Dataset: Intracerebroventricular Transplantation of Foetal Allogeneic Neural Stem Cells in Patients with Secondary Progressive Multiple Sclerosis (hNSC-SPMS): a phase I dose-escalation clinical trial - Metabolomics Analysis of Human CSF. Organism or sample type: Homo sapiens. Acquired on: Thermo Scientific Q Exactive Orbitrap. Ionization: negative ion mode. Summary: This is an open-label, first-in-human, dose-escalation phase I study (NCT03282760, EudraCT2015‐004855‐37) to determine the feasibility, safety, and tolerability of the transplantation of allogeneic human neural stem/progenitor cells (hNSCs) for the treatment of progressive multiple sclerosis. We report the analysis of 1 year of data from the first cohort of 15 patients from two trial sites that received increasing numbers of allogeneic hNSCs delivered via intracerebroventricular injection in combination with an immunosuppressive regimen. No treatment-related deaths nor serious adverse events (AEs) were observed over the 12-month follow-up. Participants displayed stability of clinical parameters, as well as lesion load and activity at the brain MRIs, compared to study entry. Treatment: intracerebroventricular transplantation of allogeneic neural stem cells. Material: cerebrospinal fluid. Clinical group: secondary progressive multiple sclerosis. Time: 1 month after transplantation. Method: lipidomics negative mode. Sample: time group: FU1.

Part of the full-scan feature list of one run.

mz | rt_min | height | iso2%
209.1040 | 0.51 | 1.3e4 | -
192.1024 | 0.51 | 9.9e3 | -
294.1462 | 0.51 | 9.6e3 | -
200.0824 | 0.51 | 1.9e4 | -
240.1354 | 0.51 | 1.6e4 | -
235.1088 | 0.51 | 1.5e4 | -
232.1201 | 0.51 | 1.3e4 | -
212.1402 | 0.51 | 1.3e4 | -
207.0882 | 0.51 | 1.3e4 | -
164.8192 | 0.52 | 1.4e4 | -
138.0186 | 0.52 | 1.4e4 | -
290.1515 | 0.52 | 1.3e4 | -
449.0319 | 0.52 | 1.2e4 | -
184.1166 | 0.52 | 1.1e4 | -
165.2611 | 0.53 | 1.6e4 | -
433.0191 | 0.53 | 1.4e4 | -
310.9312 | 0.53 | 1.2e4 | -
226.0288 | 0.53 | 1.2e4 | -
271.1666 | 0.53 | 1.2e4 | -
167.0897 | 0.53 | 1.1e4 | -
225.0617 | 0.53 | 9.3e4 | -
299.0065 | 0.53 | 8.2e4 | -
140.0706 | 0.53 | 7.3e4 | -
150.9878 | 0.53 | 7.1e4 | -
209.0667 | 0.53 | 3.5e4 | -
242.0378 | 0.53 | 3.5e4 | -
130.0399 | 0.53 | 3.3e4 | -
247.0313 | 0.53 | 2.3e4 | -
152.9671 | 0.53 | 2.3e4 | -
133.0396 | 0.53 | 2.2e4 | -
177.0662 | 0.53 | 2.1e4 | -
168.0364 | 0.53 | 1.6e4 | -
583.2565 | 0.53 | 1.5e4 | -
160.0871 | 0.53 | 1.4e4 | -
595.1212 | 0.53 | 1.2e4 | -
276.1357 | 0.53 | 1.1e4 | -
221.0929 | 0.53 | 1.1e4 | -
247.0440 | 0.53 | 1.1e4 | -
351.0163 | 0.53 | 1.1e4 | -
298.1773 | 0.53 | 1.0e4 | -
170.0715 | 0.53 | 9.7e3 | -
400.9985 | 0.53 | 9.5e3 | -
305.0314 | 0.54 | 6.3e4 | -
207.1134 | 0.54 | 6.0e4 | -
243.0357 | 0.54 | 3.0e4 | -
138.0662 | 0.54 | 1.4e4 | -
310.1776 | 0.54 | 1.4e4 | -
258.1248 | 0.54 | 1.2e4 | -
161.0823 | 0.54 | 1.2e4 | -
282.1462 | 0.54 | 1.1e4 | -
284.0302 | 0.55 | 3.9e4 | -
316.9790 | 0.55 | 2.2e4 | -
206.1294 | 0.55 | 1.7e4 | -
305.1622 | 0.55 | 1.4e4 | -
268.1669 | 0.55 | 1.4e4 | -
326.9262 | 0.55 | 1.3e4 | -
217.0980 | 0.55 | 1.2e4 | -
185.1288 | 0.55 | 1.2e4 | -
288.1469 | 0.55 | 1.1e4 | -
134.0600 | 0.55 | 1.1e4 | -
186.0666 | 0.55 | 1.1e4 | -
135.0440 | 0.55 | 9.3e3 | -
255.1249 | 0.55 | 8.5e3 | -
263.1404 | 0.55 | 1.2e4 | -
270.1360 | 0.55 | 1.1e4 | -
285.0264 | 0.56 | 3.4e4 | -
169.0861 | 0.56 | 1.1e4 | -
214.1085 | 0.56 | 9.3e3 | -
176.0922 | 0.57 | 1.5e4 | -
242.1398 | 0.57 | 1.2e4 | -
262.1200 | 0.57 | 1.2e4 | -
167.1181 | 0.57 | 1.1e4 | -
153.1023 | 0.58 | 9.3e4 | -
165.0660 | 0.58 | 4.7e4 | -
170.0927 | 0.58 | 1.5e4 | -
279.1465 | 0.58 | 1.3e4 | -
194.1294 | 0.58 | 9.6e3 | -
304.1670 | 0.58 | 1.1e4 | -
135.0553 | 0.59 | 2.8e4 | -
152.0819 | 0.59 | 2.5e4 | -
178.0615 | 0.59 | 1.7e4 | -
552.9994 | 0.59 | 1.0e4 | -
200.0930 | 0.59 | 9.2e3 | -
244.1554 | 0.59 | 8.7e3 | -
163.0868 | 0.60 | 8.0e4 | -
191.0932 | 0.60 | 3.6e4 | -
396.9719 | 0.60 | 1.2e4 | -
190.0616 | 0.60 | 8.7e3 | -
182.1009 | 0.60 | 8.6e3 | -
247.1452 | 0.60 | 8.0e3 | -
143.9904 | 0.61 | 1.8e4 | -
323.0214 | 0.61 | 1.0e4 | -
201.1241 | 0.61 | 9.3e3 | -
137.0345 | 0.62 | 1.1e4 | -
194.0817 | 0.62 | 1.0e4 | -
149.0598 | 0.62 | 9.0e3 | -
189.1239 | 0.62 | 8.7e3 | -
470.9956 | 0.62 | 8.6e3 | -
150.0550 | 0.62 | 1.9e4 | -
241.1558 | 0.63 | 2.0e4 | -
